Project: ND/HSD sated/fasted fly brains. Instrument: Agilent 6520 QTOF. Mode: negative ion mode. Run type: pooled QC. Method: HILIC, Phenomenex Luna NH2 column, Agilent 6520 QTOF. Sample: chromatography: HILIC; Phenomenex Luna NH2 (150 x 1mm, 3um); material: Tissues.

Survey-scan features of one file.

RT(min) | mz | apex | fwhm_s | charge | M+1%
11.73 | 550.671 | 2.7e3 | 19 | - | -
11.75 | 548.673 | 3.0e3 | 15 | - | -
11.77 | 250.878 | 3.8e3 | 28 | - | -
11.77 | 522.318 | 3.2e3 | 10 | 1 | 30
11.77 | 542.663 | 2.9e3 | 17 | - | -
11.77 | 724.516 | 2.5e3 | 15 | - | -
11.82 | 723.505 | 3.5e3 | 19 | 2 | 83
11.82 | 314.941 | 2.7e3 | 22 | - | -
11.90 | 792.444 | 6.7e3 | 22 | - | -
11.95 | 92.965 | 1.9e4 | 28 | - | -
11.95 | 796.438 | 7.9e3 | 20 | - | -
11.95 | 616.583 | 4.5e3 | 20 | 1 | 17
11.95 | 676.535 | 4.2e3 | 21 | 1 | 43
11.95 | 520.303 | 3.4e3 | 13 | 1 | 26
11.95 | 734.491 | 3.3e3 | 22 | 1 | 39
11.95 | 556.630 | 3.0e3 | 18 | - | -
11.95 | 738.483 | 3.0e3 | 18 | - | -
11.95 | 212.882 | 2.9e3 | 28 | - | -
11.95 | 154.922 | 2.9e3 | 24 | - | -
11.97 | 500.672 | 1.0e4 | 20 | - | -
11.97 | 794.441 | 8.9e3 | 21 | - | -
11.97 | 618.580 | 6.5e3 | 20 | 1 | 23
11.97 | 498.676 | 3.6e3 | 21 | - | -
11.97 | 790.448 | 3.1e3 | 22 | - | -
11.97 | 800.434 | 2.7e3 | 22 | - | -
12.00 | 502.668 | 1.4e4 | 19 | - | -
12.00 | 562.621 | 1.2e4 | 19 | - | -
12.00 | 324.805 | 5.4e3 | 20 | - | -
12.00 | 678.532 | 5.3e3 | 20 | - | -
12.00 | 576.596 | 2.7e3 | 11 | - | -
12.02 | 328.799 | 9.6e3 | 18 | - | -
12.02 | 150.928 | 9.1e3 | 23 | - | -
12.02 | 272.838 | 7.9e3 | 19 | - | -
12.02 | 798.435 | 5.1e3 | 20 | - | -
12.02 | 208.888 | 5.0e3 | 26 | - | -
12.02 | 680.530 | 3.3e3 | 21 | - | -
12.02 | 566.616 | 2.7e3 | 19 | - | -
12.03 | 560.624 | 1.4e4 | 19 | - | -
12.03 | 384.759 | 6.2e3 | 18 | - | -
12.03 | 386.756 | 5.5e3 | 19 | - | -
12.03 | 622.574 | 4.1e3 | 21 | - | -
12.03 | 388.753 | 3.0e3 | 19 | - | -
12.03 | 382.762 | 2.7e3 | 21 | - | -
12.05 | 96.960 | 2.4e3 | 25 | - | -
12.12 | 446.670 | 8.2e3 | 6 | - | -
12.12 | 448.666 | 3.2e3 | 6 | - | -
12.13 | 955.975 | 1.4e4 | 26 | 1 | 21
12.15 | 1033.987 | 2.6e3 | 32 | - | -
12.20 | 250.878 | 2.8e3 | 6 | - | -
12.22 | 258.892 | 4.3e3 | 7 | - | -
12.23 | 256.895 | 4.1e3 | 9 | - | -
12.23 | 316.850 | 3.2e3 | 9 | - | -
12.23 | 198.936 | 2.7e3 | 23 | - | -
12.23 | 338.977 | 2.7e3 | 25 | - | -
12.25 | 117.012 | 1.6e4 | 31 | - | -
12.25 | 119.009 | 6.2e3 | 31 | - | -
12.25 | 280.939 | 3.1e3 | 21 | - | -
12.28 | 321.014 | 4.8e3 | 27 | - | -
12.28 | 281.019 | 3.9e3 | 25 | - | -
12.28 | 445.020 | 3.4e3 | 20 | - | -
12.28 | 362.940 | 3.2e3 | 21 | - | -
12.30 | 141.058 | 1.3e5 | 29 | - | -
12.30 | 387.066 | 1.3e4 | 27 | 1 | 12
12.30 | 469.064 | 4.9e3 | 27 | - | -
12.30 | 403.017 | 3.6e3 | 22 | - | -
12.32 | 1040.037 | 1.9e4 | 4 | 1 | 29
12.32 | 982.995 | 5.4e3 | 7 | - | -
12.33 | 363.021 | 5.0e3 | 29 | - | -
12.33 | 493.026 | 4.8e3 | 26 | - | -
12.35 | 305.066 | 1.5e4 | 28 | 1 | 12
12.35 | 345.057 | 1.0e4 | 27 | 1 | 10
12.35 | 386.983 | 5.9e3 | 29 | - | -
12.35 | 427.056 | 5.3e3 | 26 | - | -
12.35 | 152.980 | 3.1e3 | 29 | - | -
12.35 | 199.014 | 2.8e3 | 29 | - | -
12.35 | 551.061 | 2.6e3 | 22 | - | -
12.37 | 304.982 | 6.4e3 | 27 | 1 | 8
12.37 | 232.968 | 5.8e3 | 20 | - | -
12.37 | 119.076 | 4.5e3 | 31 | - | -
12.38 | 154.987 | 3.9e3 | 26 | - | -
12.38 | 575.023 | 2.8e3 | 26 | - | -
12.38 | 508.976 | 2.7e3 | 19 | - | -
12.38 | 364.935 | 2.6e3 | 12 | - | -
12.38 | 533.014 | 2.5e3 | 18 | - | -
12.38 | 550.978 | 2.5e3 | 27 | - | -
12.43 | 59.047 | 2.7e4 | 29 | 1 | 3
12.43 | 223.063 | 9.7e3 | 28 | - | -
12.43 | 263.056 | 3.8e3 | 27 | - | -
12.43 | 468.982 | 3.8e3 | 27 | - | -
12.43 | 426.978 | 2.8e3 | 26 | - | -
12.43 | 509.052 | 2.5e3 | 19 | - | -
12.45 | 411.027 | 8.8e3 | 26 | - | -
12.45 | 142.061 | 6.9e3 | 29 | - | -
12.45 | 154.104 | 6.0e3 | 31 | - | -
12.45 | 222.980 | 4.4e3 | 28 | - | -
12.47 | 181.052 | 4.6e3 | 27 | - | -
12.47 | 175.085 | 3.8e3 | 28 | - | -
12.47 | 344.977 | 3.1e3 | 19 | - | -
12.47 | 218.146 | 3.0e3 | 15 | - | -
12.48 | 806.002 | 1.1e4 | 31 | 1 | 18
